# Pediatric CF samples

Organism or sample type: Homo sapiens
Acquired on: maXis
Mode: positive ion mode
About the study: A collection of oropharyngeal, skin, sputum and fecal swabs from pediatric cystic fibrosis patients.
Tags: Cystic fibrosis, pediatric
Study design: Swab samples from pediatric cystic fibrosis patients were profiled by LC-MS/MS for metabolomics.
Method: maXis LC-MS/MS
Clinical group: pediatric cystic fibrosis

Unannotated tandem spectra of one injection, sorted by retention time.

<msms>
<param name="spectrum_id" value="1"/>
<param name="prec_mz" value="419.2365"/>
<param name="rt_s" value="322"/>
<peak_mz>419.2377 261.1086 215.0205 125.0923 417.2274 137.0968 245.1434 107.0815 149.0170 306.2073</peak_mz>
<y>1.00 0.17 0.09 0.07 0.07 0.07 0.06 0.06 0.06 0.06</y>
</msms>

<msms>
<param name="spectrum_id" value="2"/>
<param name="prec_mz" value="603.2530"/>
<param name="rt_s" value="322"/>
<peak_mz>365.1327 261.1039 366.1350 337.0985 338.1030 262.1099 367.1374 293.1703 163.0700 263.1657</peak_mz>
<y>1.00 0.25 0.17 0.16 0.07 0.06 0.05 0.05 0.05 0.04</y>
</msms>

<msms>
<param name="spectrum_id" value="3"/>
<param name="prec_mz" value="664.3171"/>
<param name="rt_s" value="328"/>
<peak_mz>353.0958 337.1023 227.1395 351.1767 365.1325 169.0971 338.1023 287.1625 321.2060 609.2502</peak_mz>
<y>1.00 0.82 0.18 0.13 0.12 0.12 0.11 0.10 0.09 0.07</y>
</msms>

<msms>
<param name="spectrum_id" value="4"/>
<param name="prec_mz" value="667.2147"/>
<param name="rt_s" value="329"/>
<peak_mz>353.0976 337.1016 354.1014 609.2510 338.1057 227.1381 549.2255 610.2527 169.0978 339.1097</peak_mz>
<y>1.00 0.53 0.20 0.12 0.08 0.08 0.06 0.04 0.03 0.02</y>
</msms>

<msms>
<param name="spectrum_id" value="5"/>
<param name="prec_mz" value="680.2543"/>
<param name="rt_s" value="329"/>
<peak_mz>365.1340 353.0979 337.1022 366.1370 338.1055 354.1022 367.1359 349.1918</peak_mz>
<y>1.00 0.97 0.47 0.23 0.09 0.06 0.03 0.02</y>
</msms>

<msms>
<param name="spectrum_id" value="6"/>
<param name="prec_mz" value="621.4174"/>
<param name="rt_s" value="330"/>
<peak_mz>621.4133 353.0969 354.1040 337.1049 365.1335 337.1745 319.1240 322.1111 309.2021 262.0844</peak_mz>
<y>1.00 0.47 0.14 0.13 0.08 0.07 0.06 0.06 0.05 0.05</y>
</msms>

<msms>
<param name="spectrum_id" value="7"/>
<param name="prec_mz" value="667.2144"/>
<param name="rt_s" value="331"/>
<peak_mz>353.0966 337.1022 354.1018 609.2498 338.1050 227.1394 549.2264 169.0965 355.1032</peak_mz>
<y>1.00 0.52 0.23 0.10 0.09 0.06 0.05 0.03 0.03</y>
</msms>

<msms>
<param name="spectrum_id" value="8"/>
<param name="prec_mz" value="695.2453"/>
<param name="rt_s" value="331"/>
<peak_mz>365.1330 353.0966 366.1364 354.1008 365.1844 381.1291</peak_mz>
<y>1.00 0.91 0.21 0.17 0.03 0.03</y>
</msms>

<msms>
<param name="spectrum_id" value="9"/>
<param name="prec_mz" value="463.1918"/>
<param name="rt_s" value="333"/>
<peak_mz>463.1907 347.1071 233.0749 461.2423 349.1190 345.1901 253.3021 107.0424 223.0791 121.0257</peak_mz>
<y>1.00 0.24 0.12 0.04 0.04 0.04 0.03 0.03 0.03 0.03</y>
</msms>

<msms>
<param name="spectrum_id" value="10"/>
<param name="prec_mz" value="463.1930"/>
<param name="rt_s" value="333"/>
<peak_mz>463.1891 347.1112 233.0731 341.1531 254.1364 271.1206 231.1303 236.0662 183.8685 150.0947</peak_mz>
<y>1.00 0.38 0.12 0.04 0.04 0.04 0.04 0.04 0.03 0.03</y>
</msms>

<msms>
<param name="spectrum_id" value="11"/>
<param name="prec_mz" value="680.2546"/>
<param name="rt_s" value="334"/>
<peak_mz>365.1337 337.1026 366.1383 338.1055 367.1139 353.0960</peak_mz>
<y>1.00 0.43 0.26 0.10 0.03 0.03</y>
</msms>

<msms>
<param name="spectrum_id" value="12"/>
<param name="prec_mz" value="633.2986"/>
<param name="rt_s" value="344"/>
<peak_mz>337.1015 319.1896 338.1072 317.1340 365.1364 155.0841 421.2065 177.1075 278.1298 339.1085</peak_mz>
<y>1.00 0.33 0.20 0.15 0.14 0.07 0.06 0.06 0.06 0.06</y>
</msms>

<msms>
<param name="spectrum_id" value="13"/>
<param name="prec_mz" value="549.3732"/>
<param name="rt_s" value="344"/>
<peak_mz>337.1014 549.3741 338.1055 547.3573 233.0752 546.3583 377.1381 303.1173 393.2097 323.2723</peak_mz>
<y>1.00 0.42 0.34 0.24 0.12 0.06 0.03 0.03 0.03 0.03</y>
</msms>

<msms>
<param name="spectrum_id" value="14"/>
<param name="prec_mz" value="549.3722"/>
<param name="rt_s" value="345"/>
<peak_mz>337.1028 549.3706 233.0734 547.3560 338.1047 339.1006 337.1948 321.2051 234.0802 431.2828</peak_mz>
<y>1.00 0.25 0.24 0.18 0.17 0.05 0.04 0.04 0.04 0.04</y>
</msms>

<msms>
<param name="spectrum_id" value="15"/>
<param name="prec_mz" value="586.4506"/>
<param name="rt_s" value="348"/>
<peak_mz>337.0997 338.1058 371.2285 133.0796 261.1106 583.3362 125.0900 584.3098 179.1750 209.1572</peak_mz>
<y>1.00 0.29 0.21 0.18 0.14 0.11 0.11 0.11 0.10 0.10</y>
</msms>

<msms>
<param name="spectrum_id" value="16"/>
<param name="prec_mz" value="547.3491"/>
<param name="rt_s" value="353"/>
<peak_mz>337.1023 338.1054 233.0750 545.3404 171.0977 339.1079 144.1082 175.1449 125.0892 297.1641</peak_mz>
<y>1.00 0.24 0.12 0.05 0.03 0.03 0.03 0.03 0.03 0.02</y>
</msms>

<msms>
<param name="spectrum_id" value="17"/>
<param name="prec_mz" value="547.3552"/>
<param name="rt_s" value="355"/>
<peak_mz>337.1026 338.1051 307.0898 233.0765 308.0938 339.1127 261.1114 189.1125 545.3521 85.0612</peak_mz>
<y>1.00 0.22 0.14 0.14 0.07 0.05 0.05 0.03 0.03 0.03</y>
</msms>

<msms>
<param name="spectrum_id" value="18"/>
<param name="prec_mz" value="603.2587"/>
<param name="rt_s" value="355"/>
<peak_mz>365.1356 291.1880 261.1061 337.0999 366.1414 107.0814 227.1271 601.3765 228.1315 175.0936</peak_mz>
<y>1.00 0.22 0.20 0.11 0.11 0.11 0.09 0.06 0.05 0.05</y>
</msms>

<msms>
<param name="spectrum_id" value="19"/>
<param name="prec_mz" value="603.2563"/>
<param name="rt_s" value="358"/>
<peak_mz>365.1348 366.1368 261.1045 337.1031 227.1240 339.1159 249.1038 267.1537 293.2070 415.2222</peak_mz>
<y>1.00 0.46 0.25 0.20 0.16 0.07 0.07 0.07 0.06 0.06</y>
</msms>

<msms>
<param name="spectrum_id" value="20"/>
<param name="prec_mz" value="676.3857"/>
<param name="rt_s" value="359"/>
<peak_mz>365.1341 337.1031 163.0713 366.1390 338.1076 133.0843 243.0971 227.1280 177.1084 397.2231</peak_mz>
<y>1.00 0.72 0.16 0.12 0.08 0.04 0.04 0.03 0.03 0.02</y>
</msms>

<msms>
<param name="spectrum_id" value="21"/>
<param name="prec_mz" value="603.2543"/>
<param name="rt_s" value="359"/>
<peak_mz>365.1322 261.1060 227.1288 337.1017 366.1388 97.0983 413.2170 262.1103 338.1057 189.1069</peak_mz>
<y>1.00 0.29 0.14 0.12 0.11 0.10 0.08 0.07 0.07 0.07</y>
</msms>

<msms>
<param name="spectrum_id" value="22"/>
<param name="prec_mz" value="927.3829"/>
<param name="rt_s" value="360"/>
<peak_mz>927.3798 867.3696 923.0183 868.3756 337.1054 366.2172 924.0206 807.3470 777.3968 261.1058</peak_mz>
<y>1.00 0.15 0.12 0.07 0.06 0.05 0.05 0.04 0.04 0.04</y>
</msms>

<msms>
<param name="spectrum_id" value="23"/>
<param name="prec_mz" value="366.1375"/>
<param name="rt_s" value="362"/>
<peak_mz>149.0558 105.0287 150.0623 181.0470 134.9800 152.9889 106.0325 182.0498 162.9765 105.0570</peak_mz>
<y>1.00 0.96 0.16 0.10 0.07 0.05 0.05 0.03 0.03 0.02</y>
</msms>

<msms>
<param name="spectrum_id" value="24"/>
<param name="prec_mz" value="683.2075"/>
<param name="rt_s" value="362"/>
<peak_mz>337.1020 217.0440 338.1064 365.1343 366.1372 369.0913 370.0952 149.0556 367.1431 335.2126</peak_mz>
<y>1.00 0.34 0.30 0.20 0.18 0.14 0.07 0.05 0.04 0.03</y>
</msms>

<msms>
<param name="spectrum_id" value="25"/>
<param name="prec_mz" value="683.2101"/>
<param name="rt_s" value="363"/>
<peak_mz>337.1036 338.1074 365.1357 217.0452 366.1380 369.0897 367.1400 437.1943 339.1097 370.0921</peak_mz>
<y>1.00 0.36 0.35 0.30 0.26 0.17 0.11 0.07 0.05 0.03</y>
</msms>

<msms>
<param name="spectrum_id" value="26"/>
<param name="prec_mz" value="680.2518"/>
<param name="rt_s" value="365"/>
<peak_mz>365.1342 337.1019 366.1381 338.1058 367.1378 437.1924 339.1049</peak_mz>
<y>1.00 0.49 0.24 0.09 0.04 0.03 0.03</y>
</msms>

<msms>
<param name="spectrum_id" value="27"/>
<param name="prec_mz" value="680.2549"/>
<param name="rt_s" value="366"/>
<peak_mz>365.1338 337.1027 366.1371 338.1061 367.1379 217.0446 341.1935</peak_mz>
<y>1.00 0.55 0.23 0.12 0.04 0.02 0.02</y>
</msms>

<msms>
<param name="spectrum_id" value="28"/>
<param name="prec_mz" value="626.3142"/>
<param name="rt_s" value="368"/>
<peak_mz>437.2121 438.2144 227.1261 337.1017 316.2828 399.1797 455.2137 381.1261 151.1090 197.1856</peak_mz>
<y>1.00 0.59 0.50 0.47 0.28 0.28 0.23 0.22 0.21 0.16</y>
</msms>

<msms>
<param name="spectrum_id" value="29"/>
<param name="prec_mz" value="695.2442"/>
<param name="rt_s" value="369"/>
<peak_mz>381.1282 337.1013 382.1339 338.1041 383.1375 335.2096</peak_mz>
<y>1.00 0.25 0.21 0.06 0.05 0.02</y>
</msms>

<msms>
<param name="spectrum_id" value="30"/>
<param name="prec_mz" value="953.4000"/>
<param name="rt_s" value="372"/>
<peak_mz>953.4013 639.3141 951.4637 93.0678 337.1035 572.3000 219.2031 392.2267 376.8203 223.0886</peak_mz>
<y>1.00 0.19 0.18 0.15 0.13 0.13 0.11 0.10 0.10 0.10</y>
</msms>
